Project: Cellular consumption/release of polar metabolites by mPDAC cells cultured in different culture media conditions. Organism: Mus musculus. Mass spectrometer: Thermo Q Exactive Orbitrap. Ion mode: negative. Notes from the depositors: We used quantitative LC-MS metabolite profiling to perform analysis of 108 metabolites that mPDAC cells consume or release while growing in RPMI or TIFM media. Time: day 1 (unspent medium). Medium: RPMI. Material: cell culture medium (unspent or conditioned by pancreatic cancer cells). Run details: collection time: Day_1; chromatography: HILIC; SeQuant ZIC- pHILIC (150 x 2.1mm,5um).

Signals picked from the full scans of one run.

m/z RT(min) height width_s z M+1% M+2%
240.017 11.06 3.5e4 8 - - -
119.036 11.06 2.6e4 22 - - -
391.911 11.06 2.5e4 14 - - -
668.552 11.06 2.3e4 17 - - -
485.137 11.06 2.2e4 12 - - -
342.993 11.06 2.2e4 7 - - -
460.963 11.06 2.1e4 10 - - -
274.882 11.06 2.0e4 20 - - -
98.811 11.06 2.0e4 8 - - -
159.493 11.06 1.8e4 10 - - -
261.000 11.08 2.1e5 12 - - -
152.036 11.08 6.2e4 8 - - -
151.986 11.08 6.0e4 10 - - -
249.028 11.08 3.5e4 6 - - -
344.983 11.08 3.0e4 10 - - -
220.938 11.08 2.6e4 20 - - -
350.359 11.08 2.5e4 53 - - -
103.041 11.08 1.8e4 28 - - -
149.029 11.10 2.2e5 8 - - -
401.977 11.10 1.3e5 8 1 19 -
160.026 11.10 1.2e5 11 - - -
412.985 11.10 1.1e5 10 1 14 -
165.043 11.10 5.2e4 10 - - -
324.998 11.10 3.3e4 7 - - -
188.094 11.10 3.2e4 29 - - -
668.071 11.10 2.7e4 6 - - -
275.937 11.10 2.4e4 26 - - -
115.973 11.10 2.1e4 8 - - -
232.030 11.10 2.0e4 11 - - -
254.884 11.12 1.8e5 29 - - -
145.015 11.12 1.5e5 8 - - -
334.101 11.12 1.2e5 12 - - -
236.046 11.12 9.2e4 8 - - -
411.093 11.12 8.1e4 19 - - -
307.119 11.12 5.1e4 8 - - -
94.994 11.12 3.6e4 16 - - -
304.119 11.12 3.5e4 8 - - -
865.186 11.12 3.0e4 26 - - -
358.978 11.12 2.8e4 5 - - -
350.863 11.12 2.4e4 10 - - -
253.925 11.14 1.7e5 4 - - -
352.112 11.14 7.3e4 8 - - -
234.022 11.14 6.5e4 4 - - -
158.945 11.14 5.3e4 7 - - -
209.069 11.14 3.7e4 7 - - -
88.989 11.14 3.0e4 8 - - -
325.187 11.14 2.5e4 30 - - -
311.171 11.14 2.4e4 6 - - -
265.150 11.14 2.0e4 11 - - -
172.026 11.14 2.0e4 20 - - -
410.871 11.16 1.8e5 4 - - -
392.860 11.16 1.5e5 5 - - -
374.849 11.16 1.3e5 4 - - -
248.010 11.16 9.3e4 4 - - -
175.948 11.16 8.6e4 5 - - -
94.985 11.16 7.0e4 13 - - -
176.945 11.16 6.6e4 10 - - -
278.923 11.16 4.4e4 63 - - -
175.986 11.16 3.2e4 28 - - -
94.987 11.16 2.7e4 20 - - -
238.912 11.16 2.6e4 6 - - -
78.957 11.16 2.4e4 12 - - -
176.953 11.16 2.0e4 17 - - -
236.904 11.18 1.9e5 6 - - -
412.860 11.18 1.4e5 4 - - -
255.915 11.18 9.9e4 5 - - -
274.874 11.18 9.4e4 5 - - -
256.912 11.18 7.3e4 4 - - -
96.961 11.18 7.2e4 5 - - -
315.882 11.18 6.8e4 5 - - -
77.015 11.18 5.8e4 8 - - -
296.871 11.18 5.5e4 5 - - -
336.889 11.18 5.0e4 7 - - -
450.089 11.18 4.7e4 11 - - -
334.024 11.18 3.4e4 6 - - -
222.009 11.18 2.7e4 6 - - -
409.149 11.18 2.0e4 31 - - -
138.020 11.18 2.0e4 21 - - -
126.020 11.18 1.8e4 24 - - -
474.816 11.20 7.6e4 5 - - -
572.794 11.20 5.2e4 21 - - -
279.024 11.20 3.4e4 6 - - -
194.998 11.20 3.2e4 13 - - -
668.044 11.20 2.0e4 8 - - -
414.849 11.22 2.1e5 17 - - -
492.826 11.22 6.3e4 6 - - -
197.896 11.22 4.5e4 25 - - -
401.072 11.22 3.6e4 15 - - -
432.079 11.22 3.3e4 19 - - -
424.054 11.22 3.1e4 10 - - -
260.912 11.22 2.7e4 37 - - -
194.902 11.22 2.6e4 17 - - -
423.164 11.22 2.1e4 9 - - -
159.611 11.22 2.0e4 22 - - -
194.940 11.24 1.5e5 13 - - -
194.939 11.24 1.5e5 25 - - -
632.787 11.24 7.9e4 18 - - -
194.957 11.24 6.6e4 6 - - -
458.856 11.24 4.3e4 19 - - -
159.554 11.24 3.9e4 13 - - -
